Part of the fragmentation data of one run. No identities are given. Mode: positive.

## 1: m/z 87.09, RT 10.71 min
[53.039=0.11, 58.066=0.05, 60.963=0.02, 70.065=1.00, 87.092=0.21]

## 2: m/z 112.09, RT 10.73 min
[57.045=0.02, 68.050=0.07, 95.060=1.00, 97.076=0.11, 112.087=0.02]

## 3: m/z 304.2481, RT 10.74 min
[53.002=0.05, 55.054=0.10, 67.054=0.01, 69.070=0.61, 71.049=0.01, 83.086=0.01, 111.116=1.00, 199.168=0.11]

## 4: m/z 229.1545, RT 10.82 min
[58.065=0.09, 60.081=0.05, 68.050=0.02, 70.065=0.62, 96.081=0.08, 114.055=0.04, 114.091=0.02, 124.075=0.02, 142.087=0.27, 229.153=1.00]

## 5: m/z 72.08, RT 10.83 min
[53.039=0.01, 55.055=0.19, 56.050=0.01, 57.057=0.11, 72.081=1.00]

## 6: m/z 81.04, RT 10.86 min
[52.979=0.04, 53.998=0.34, 54.034=1.00]

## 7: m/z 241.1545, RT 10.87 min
[58.065=0.32, 70.065=0.06, 84.080=0.12, 98.097=0.01, 128.107=0.02, 134.096=0.01, 166.067=0.03, 196.097=0.05, 197.084=0.02, 241.153=1.00]

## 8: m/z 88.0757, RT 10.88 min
[53.002=0.02, 53.039=0.03, 56.991=0.01, 60.081=0.02, 70.065=0.66, 71.049=0.06, 71.069=0.05, 88.075=1.00]

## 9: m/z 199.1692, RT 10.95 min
[53.003=0.09, 55.055=0.17, 69.070=1.00, 71.049=0.02, 74.096=0.02, 111.116=0.62, 123.055=0.02, 171.088=0.02, 181.055=0.02, 181.071=0.05]

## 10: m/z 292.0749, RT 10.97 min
[65.039=0.90, 67.042=0.44, 94.053=0.40, 95.060=0.32, 108.044=0.45, 134.060=0.44, 184.087=0.24, 198.022=0.76, 226.097=0.32, 292.073=1.00]

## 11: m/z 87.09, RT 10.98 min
[53.039=0.13, 58.066=0.04, 70.065=1.00, 72.105=0.01, 87.092=0.20]

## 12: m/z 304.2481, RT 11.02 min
[53.002=0.04, 55.054=0.10, 57.070=0.01, 69.070=0.68, 71.049=0.01, 83.085=0.03, 111.116=1.00, 199.168=0.13]

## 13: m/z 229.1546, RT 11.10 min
[58.066=0.09, 60.081=0.05, 68.050=0.03, 70.065=1.00, 96.081=0.07, 114.055=0.04, 114.091=0.02, 132.065=0.06, 142.086=0.23, 229.153=0.87]

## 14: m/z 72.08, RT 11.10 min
[53.039=0.01, 55.055=0.19, 56.050=0.01, 57.058=0.10, 72.081=1.00]

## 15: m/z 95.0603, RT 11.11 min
[53.998=1.00, 54.034=0.63, 68.050=0.24, 95.060=0.94]

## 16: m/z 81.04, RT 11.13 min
[53.998=0.25, 54.034=1.00]

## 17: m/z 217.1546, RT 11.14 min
[55.055=0.02, 56.050=0.11, 67.054=0.06, 70.065=0.03, 84.081=1.00, 86.060=0.02, 130.087=0.35, 138.091=0.03, 154.123=0.07, 217.156=0.30]

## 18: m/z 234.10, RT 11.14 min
[55.018=0.11, 62.929=0.42, 70.029=0.04, 86.955=0.03, 170.082=0.05, 187.883=1.00, 198.077=0.37, 210.899=0.43, 216.086=0.04, 217.108=0.05]

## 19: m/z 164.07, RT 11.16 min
[60.081=0.07, 61.011=0.10, 73.011=0.24, 91.021=0.06, 100.024=0.43, 105.044=0.09, 118.035=0.30, 119.016=1.00, 123.040=0.11, 147.048=0.58]

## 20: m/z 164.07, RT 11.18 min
[60.081=0.06, 61.011=0.08, 73.011=0.23, 91.021=0.06, 100.024=0.38, 105.044=0.05, 118.035=0.26, 119.016=1.00, 123.040=0.05, 147.048=0.51]

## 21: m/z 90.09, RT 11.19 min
[55.055=0.02, 57.057=0.01, 70.065=0.11, 72.081=1.00, 90.091=0.46]

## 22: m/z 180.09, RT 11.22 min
[56.050=0.03, 56.965=1.00, 74.975=0.02, 97.991=0.08, 105.033=0.05, 116.002=0.13, 134.012=0.04, 138.066=0.06, 139.017=0.03, 180.089=0.44]

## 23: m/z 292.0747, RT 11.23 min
[65.039=0.73, 67.042=0.32, 93.033=0.22, 94.053=0.28, 108.044=0.38, 121.028=0.34, 134.060=0.36, 198.022=0.53, 226.098=0.28, 292.073=1.00]

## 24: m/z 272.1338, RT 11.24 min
[57.034=0.51, 61.028=0.20, 69.033=0.21, 75.044=0.42, 85.029=0.86, 93.055=1.00, 97.028=0.29, 127.040=0.18, 145.049=0.35, 163.060=0.19]

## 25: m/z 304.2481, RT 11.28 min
[53.003=0.05, 55.054=0.10, 69.070=0.66, 83.085=0.02, 84.081=0.15, 111.116=1.00, 130.087=0.01, 147.112=0.03, 199.168=0.13, 240.133=0.01]

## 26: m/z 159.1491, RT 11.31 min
[55.055=0.08, 70.065=0.09, 72.081=1.00, 86.084=0.09, 98.096=0.30, 100.076=0.06, 116.107=0.24, 141.066=0.06, 142.124=0.08, 159.150=0.31]

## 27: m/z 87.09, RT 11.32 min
[53.039=0.20, 63.267=0.04, 70.065=1.00, 78.818=0.05, 81.264=0.06, 87.092=0.27]

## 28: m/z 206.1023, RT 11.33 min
[55.055=0.11, 69.034=0.27, 79.054=0.04, 83.049=0.14, 107.049=0.02, 111.044=0.41, 129.054=1.00, 135.044=0.06, 171.064=0.13, 189.075=0.13]

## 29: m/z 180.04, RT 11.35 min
[56.965=1.00, 74.975=0.02, 97.991=0.12, 105.033=0.05, 107.049=0.01, 116.002=0.14, 134.012=0.01, 138.066=0.02]

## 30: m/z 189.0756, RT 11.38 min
[55.054=0.19, 69.034=0.47, 79.054=0.05, 83.049=0.16, 107.049=0.05, 107.060=0.02, 111.044=0.30, 129.054=1.00, 135.044=0.06, 171.065=0.05]

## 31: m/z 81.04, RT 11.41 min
[53.998=0.33, 54.034=1.00, 62.073=0.03]

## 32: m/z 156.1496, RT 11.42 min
[58.066=0.04, 70.065=0.32, 72.080=0.03, 86.060=0.03, 95.060=0.04, 96.081=0.21, 110.071=0.11, 113.107=1.00, 114.055=0.03, 139.123=0.03]

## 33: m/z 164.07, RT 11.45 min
[61.011=0.02, 82.014=0.04, 96.024=0.02, 100.024=1.00, 118.035=0.76, 119.017=0.08, 123.041=0.13, 141.051=0.10, 147.048=0.15, 164.070=0.04]

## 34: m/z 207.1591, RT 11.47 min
[55.055=0.07, 57.070=0.43, 89.060=1.00, 101.096=0.20, 107.070=0.06, 130.057=0.09, 130.085=0.05, 133.086=0.20, 151.096=0.10, 165.113=0.06]

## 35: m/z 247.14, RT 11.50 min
[60.056=0.11, 70.065=0.85, 71.049=0.09, 115.087=0.10, 116.071=0.17, 124.087=0.12, 175.119=0.20, 187.109=0.09, 188.091=0.21, 247.141=1.00]

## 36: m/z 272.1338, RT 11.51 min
[57.034=0.38, 61.029=0.90, 75.044=0.32, 85.029=1.00, 91.039=0.68, 93.055=0.84, 97.029=0.43, 140.033=0.42, 145.049=0.60, 163.060=0.63]

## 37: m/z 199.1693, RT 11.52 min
[53.002=0.11, 55.054=0.18, 57.070=0.02, 69.070=1.00, 71.049=0.03, 83.086=0.02, 93.070=0.03, 111.117=0.64, 135.081=0.02, 158.153=0.03]

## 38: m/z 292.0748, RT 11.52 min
[65.039=0.74, 67.042=0.40, 94.052=0.34, 95.060=0.25, 108.044=0.37, 134.060=0.37, 184.087=0.23, 198.022=0.66, 226.098=0.34, 292.073=1.00]

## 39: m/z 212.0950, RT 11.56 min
[53.002=0.03, 58.065=0.14, 59.050=0.03, 70.065=0.02, 72.081=0.14, 88.075=0.04, 90.091=0.09, 123.011=0.14, 168.068=0.04, 212.096=1.00]

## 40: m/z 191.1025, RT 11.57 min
[56.050=0.16, 62.060=0.44, 84.044=1.00, 97.039=0.12, 128.071=0.31, 130.050=0.11, 137.059=0.06, 173.092=0.09, 174.076=0.32, 191.101=0.16]

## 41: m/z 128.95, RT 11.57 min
[56.050=0.11, 84.081=1.00, 88.075=0.01, 128.953=0.03]

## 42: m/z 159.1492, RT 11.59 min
[70.065=0.08, 72.081=1.00, 83.049=0.10, 86.084=0.16, 98.097=0.30, 100.075=0.21, 115.123=0.09, 116.107=0.20, 142.124=0.05, 159.150=0.25]

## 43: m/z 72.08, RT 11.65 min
[53.039=0.01, 55.055=0.19, 56.050=0.02, 57.057=0.10, 72.081=1.00]

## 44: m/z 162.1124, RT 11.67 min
[57.034=0.05, 57.070=0.09, 67.054=0.33, 71.049=0.04, 85.065=0.60, 98.096=0.10, 100.111=0.04, 116.107=0.60, 144.065=0.04, 162.112=1.00]

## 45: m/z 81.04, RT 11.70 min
[53.998=0.28, 54.034=1.00, 72.982=0.04]

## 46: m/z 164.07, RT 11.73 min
[68.050=0.03, 80.049=0.11, 82.014=0.10, 100.024=1.00, 100.075=0.03, 118.035=0.60, 123.041=0.14, 141.051=0.10, 147.046=0.03, 164.070=0.10]

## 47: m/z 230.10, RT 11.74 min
[70.065=1.00, 71.069=0.62, 84.055=0.04, 86.060=0.03, 97.029=0.04, 112.051=0.11, 132.067=0.09, 133.068=0.03, 188.103=0.34, 213.098=0.10]

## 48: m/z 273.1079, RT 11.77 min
[69.033=0.01, 84.044=0.02, 95.060=0.18, 96.068=0.15, 97.076=0.02, 123.055=0.02, 141.065=1.00, 145.906=0.01, 239.989=0.01, 250.743=0.01]

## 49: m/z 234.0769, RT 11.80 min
[62.929=0.36, 112.073=0.09, 144.993=0.47, 169.872=0.09, 187.883=1.00, 210.899=0.60, 234.077=0.42]

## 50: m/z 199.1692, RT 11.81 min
[53.003=0.08, 55.055=0.17, 57.070=0.03, 69.070=1.00, 71.049=0.02, 111.116=0.69, 158.057=0.02, 158.155=0.04, 171.088=0.03, 181.071=0.04]

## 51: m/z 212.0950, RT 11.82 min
[53.002=0.02, 58.065=0.15, 59.049=0.02, 70.065=0.01, 72.081=0.13, 88.075=0.04, 90.091=0.08, 123.011=0.12, 168.068=0.04, 212.096=1.00]

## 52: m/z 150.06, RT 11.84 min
[58.995=0.11, 61.011=0.02, 62.990=0.06, 73.028=0.03, 77.006=0.06, 87.026=0.03, 89.005=0.02, 105.001=1.00, 122.060=0.07, 133.032=0.51]

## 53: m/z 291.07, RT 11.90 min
[61.917=0.05, 89.123=0.06, 115.037=0.96, 190.811=0.06, 199.022=0.12, 207.216=0.06, 232.083=0.12, 291.067=1.00]

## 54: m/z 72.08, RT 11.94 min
[53.039=0.01, 55.055=0.20, 56.050=0.01, 57.058=0.10, 72.081=1.00]

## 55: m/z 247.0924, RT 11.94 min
[56.050=0.15, 84.044=1.00, 100.039=0.13, 101.023=0.12, 118.049=0.27, 130.050=0.61, 138.055=0.24, 166.051=0.12, 206.072=0.16, 212.054=0.15]

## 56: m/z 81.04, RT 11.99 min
[53.998=0.31, 54.034=1.00]

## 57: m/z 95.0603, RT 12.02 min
[53.998=0.88, 54.034=0.38, 56.973=0.02, 68.050=0.15, 95.060=1.00]

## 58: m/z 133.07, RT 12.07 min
[64.927=0.11, 72.081=0.03, 73.010=0.05, 87.056=0.02, 88.022=0.03, 88.059=0.03, 90.055=0.58, 91.058=1.00, 105.001=0.02, 109.949=0.07]

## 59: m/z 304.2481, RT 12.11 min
[53.002=0.05, 55.054=0.13, 69.070=0.85, 71.049=0.03, 83.085=0.04, 111.116=1.00, 199.168=0.12]

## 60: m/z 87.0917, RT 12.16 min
[53.039=0.11, 58.065=0.06, 70.065=1.00, 87.092=0.20]

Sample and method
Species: Homo sapiens
Instrument: Q Exactive
Study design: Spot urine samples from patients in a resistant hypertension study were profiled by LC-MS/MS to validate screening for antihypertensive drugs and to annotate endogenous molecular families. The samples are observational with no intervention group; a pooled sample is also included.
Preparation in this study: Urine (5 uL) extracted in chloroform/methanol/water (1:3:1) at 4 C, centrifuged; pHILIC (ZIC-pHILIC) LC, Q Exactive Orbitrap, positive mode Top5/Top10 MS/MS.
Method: pHILIC, Q Exactive, positive mode MS/MS
Smoking: NonSmoker
Clinical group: resistant hypertension patients
Extract: chloroform/methanol/water (1:3:1)
Material: urine
Title: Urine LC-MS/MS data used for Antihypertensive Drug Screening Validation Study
